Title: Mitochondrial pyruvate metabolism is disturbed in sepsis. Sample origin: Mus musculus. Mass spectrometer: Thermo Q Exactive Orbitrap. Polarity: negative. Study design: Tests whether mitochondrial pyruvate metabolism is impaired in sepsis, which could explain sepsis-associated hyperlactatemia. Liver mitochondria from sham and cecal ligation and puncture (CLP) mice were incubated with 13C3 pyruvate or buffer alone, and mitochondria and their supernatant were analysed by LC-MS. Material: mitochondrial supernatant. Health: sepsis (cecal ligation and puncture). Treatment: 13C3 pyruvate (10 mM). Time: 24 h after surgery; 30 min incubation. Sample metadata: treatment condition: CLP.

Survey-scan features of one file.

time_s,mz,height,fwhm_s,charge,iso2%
1314,288.180,1.3e7,37,1,-
1318,130.944,1.4e7,9,-,-
1326,130.944,1.3e7,4,-,-
1329,115.921,2.6e7,16,-,-
1332,300.253,4.0e7,23,1,-
1337,115.921,3.1e7,20,-,-
1337,159.103,2.1e7,54,-,-
1337,130.944,1.5e7,6,-,-
1337,116.928,1.2e7,31,-,-
1350,130.944,1.6e7,5,-,-
1354,115.921,2.9e7,8,-,-
1355,130.944,1.6e7,2,1,-
1359,130.944,1.5e7,8,-,-
1363,87.045,2.4e7,18,-,-
1365,228.160,1.6e7,37,-,-
1366,141.092,2.2e7,21,1,-
1367,115.921,3.0e7,13,-,-
1367,130.944,1.5e7,12,-,-
1369,214.144,2.1e7,16,1,-
1375,87.045,2.3e7,6,-,-
1375,115.921,3.1e7,7,-,-
1375,258.134,1.4e7,20,1,-
1375,210.077,1.2e7,14,1,2
1380,130.944,1.5e7,5,-,-
1381,212.129,6.8e7,15,1,1
1381,228.123,5.5e7,16,-,-
1383,128.108,1.5e7,3,-,-
1386,115.921,3.0e7,11,-,-
1386,130.944,1.7e7,22,-,-
1388,128.108,2.3e7,5,1,-
1390,226.144,3.8e8,15,1,-
1394,254.139,3.8e7,17,1,1
1399,115.921,2.9e7,7,-,-
1410,87.045,2.1e7,10,-,-
1411,115.921,2.8e7,9,-,-
1412,211.134,1.9e7,22,1,-
1417,87.045,2.1e7,9,-,-
1419,266.175,1.3e7,17,1,-
1423,340.211,1.5e7,49,1,-
1425,115.921,2.8e7,3,-,-
1425,87.045,2.1e7,7,-,-
1430,115.921,2.6e7,8,-,-
1432,300.253,2.2e7,16,1,1
1439,212.075,2.8e7,660,-,-
1440,242.139,4.2e8,6,-,-
1443,170.155,1.6e7,17,1,-
1443,242.139,4.7e8,2,1,1
1443,284.258,4.2e7,16,1,1
1443,485.286,1.8e7,12,-,-
1443,294.169,1.7e7,15,1,-
1450,115.921,2.7e7,4,-,-
1452,73.029,1.7e7,3,-,-
1453,115.921,3.0e7,4,-,-
1453,269.087,1.5e7,137,1,-
1453,240.160,1.2e7,15,1,-
1455,130.944,1.8e7,94,-,-
1457,226.144,7.6e8,5,-,-
1457,170.118,4.5e7,5,1,1
1459,226.144,8.1e8,4,-,-
1459,73.029,7.7e7,6,-,-
1459,453.296,1.1e8,14,1,-
1460,227.148,1.1e8,18,-,-
1460,73.029,7.4e7,9,-,-
1460,170.118,4.8e7,6,-,-
1460,115.921,2.7e7,5,-,-
1464,170.119,4.7e7,9,-,-
1465,87.045,2.3e7,57,-,-
1468,115.921,2.6e7,4,-,-
1468,284.258,2.2e7,19,-,-
1469,73.030,4.2e7,2,-,-
1478,156.103,3.9e7,3,-,-
1482,156.103,6.2e7,4,-,-
1482,115.921,2.8e7,6,-,-
1485,156.103,6.8e7,2,-,-
1486,156.103,7.5e7,2,-,-
1488,115.921,2.8e7,5,-,-
1488,229.144,2.2e7,14,1,-
1489,141.092,2.4e7,3,-,-
1489,156.103,9.0e7,5,-,-
1491,156.103,8.9e7,3,1,-
1493,298.201,2.6e7,18,-,-
1493,311.196,1.7e7,14,-,-
1493,115.921,2.9e7,12,-,-
1495,141.092,3.7e7,5,-,-
1495,156.103,8.4e7,10,-,-
1495,399.321,1.3e7,32,-,-
1496,87.045,2.2e7,6,-,-
1500,280.191,4.6e7,24,-,-
1500,228.160,1.3e7,33,1,-
1503,115.921,2.9e7,2,-,-
1503,210.149,1.8e7,43,1,-
1503,130.944,1.7e7,13,-,-
1506,256.155,2.1e7,16,-,-
1508,156.103,3.8e7,3,-,-
1509,115.921,2.8e7,20,-,-
1512,156.103,3.3e7,29,-,-
1512,115.921,2.8e7,4,-,-
1513,130.944,1.6e7,34,-,-
1518,312.216,3.4e7,16,1,-
1520,87.045,2.4e7,20,-,-
1524,240.160,6.0e7,14,1,-
1524,87.045,2.9e7,20,-,-
1534,115.921,2.4e7,13,-,-
1537,115.921,2.6e7,5,-,-
1541,115.921,2.4e7,2,-,-
1543,212.075,3.3e7,77,-,-
1543,115.921,2.5e7,2,-,-
1548,115.921,2.6e7,3,-,-
1548,282.206,2.3e7,32,1,1
1548,130.944,1.5e7,9,-,-
1548,242.175,1.4e7,18,1,-
1549,115.921,2.7e7,7,-,-
1557,115.921,2.9e7,3,-,-
1562,115.921,2.9e7,6,-,-
1565,115.921,3.3e7,7,-,-
1567,385.269,1.8e7,13,1,-
1572,115.921,3.0e7,4,-,-
1576,198.186,2.5e7,10,1,-
1576,293.175,1.7e7,14,1,-
1581,115.921,3.3e7,13,-,-
1582,141.017,2.8e7,3,-,-
1585,87.045,2.1e7,5,-,-
1587,141.017,4.9e7,5,-,-
1589,87.045,2.1e7,9,-,-
1589,100.934,1.3e7,7,-,-
1590,130.944,2.2e7,90,-,-
1592,342.226,3.5e7,8,1,-
1594,282.206,2.0e7,28,-,-
1594,141.017,7.3e7,9,1,-
1594,115.921,4.1e7,10,-,-
1594,212.075,3.6e7,52,-,-
1594,156.103,1.8e7,35,-,-
1596,210.149,2.0e7,19,-,-
1597,353.242,1.6e7,13,1,2
1598,141.017,6.2e7,9,-,-
1598,280.191,4.8e7,22,1,-
1601,348.263,2.8e7,15,-,-
1604,115.921,3.7e7,5,-,-
1604,87.045,2.1e7,14,-,-
1606,212.165,1.3e7,19,1,-
1606,312.289,1.2e7,19,1,-
1609,341.242,1.9e7,20,1,-
1610,281.222,1.2e7,21,1,-
1612,87.045,2.2e7,2,-,-
1612,115.921,3.7e7,7,-,-
1612,157.123,2.1e7,14,1,-
1614,87.045,2.1e7,3,-,-
1614,141.017,3.9e7,5,-,-
1614,268.191,1.2e7,24,1,-
1616,212.075,3.8e7,26,-,-
1617,141.017,3.4e7,3,-,-
1620,367.258,1.9e8,13,1,2
1621,87.045,2.4e7,24,-,-
1625,115.921,2.8e7,3,-,-
1626,399.321,1.8e7,21,1,3
1627,141.017,3.1e7,7,-,-
1628,115.921,2.9e7,2,-,-
1631,354.226,1.5e7,17,1,2
1632,326.305,8.8e7,14,1,2
1637,212.075,3.7e7,22,-,-
1637,230.175,2.4e7,13,1,-
1641,115.921,3.1e7,6,-,-
1643,115.921,3.2e7,6,-,-
1647,280.190,2.6e7,16,-,-
1650,87.045,2.0e7,5,-,-
1653,87.045,2.0e7,2,-,-
1653,130.944,1.7e7,85,-,-
1655,369.274,2.6e7,14,1,2
1661,87.045,2.2e7,21,-,-
1662,282.206,5.1e7,14,1,1
1662,326.305,4.6e7,16,1,2
1673,115.921,3.0e7,12,-,-
1682,399.321,3.3e7,22,1,3
1682,87.045,2.0e7,7,-,-
1690,282.206,5.0e7,15,1,1
1690,87.045,2.1e7,7,-,-
1690,115.921,2.7e7,3,-,-
1690,342.226,1.7e7,14,1,-
1693,284.222,4.3e7,19,1,1
1693,344.242,2.8e7,20,1,2
1693,115.921,2.5e7,2,-,-
1693,142.124,1.7e7,17,1,-
1702,115.921,2.6e7,11,-,-
1702,87.045,2.0e7,9,-,-
1706,87.045,2.1e7,7,-,-
1713,326.232,7.2e7,6,-,-
1713,212.075,4.6e7,70,-,-
1713,87.045,2.0e7,13,-,-
1715,326.232,7.1e7,10,1,2
1720,265.147,1.3e8,3,1,1
1722,265.147,1.2e8,3,-,-
1722,115.921,2.7e7,12,-,-
1737,212.075,5.1e7,28,-,-
1743,212.075,4.6e7,3,-,-
1746,309.173,5.4e7,9,1,1
1752,212.075,4.8e7,9,-,-
1758,353.198,3.7e7,5,1,4
1760,212.075,5.1e7,13,-,-
1760,87.045,2.1e7,9,-,-
1761,311.167,1.9e7,13,1,4
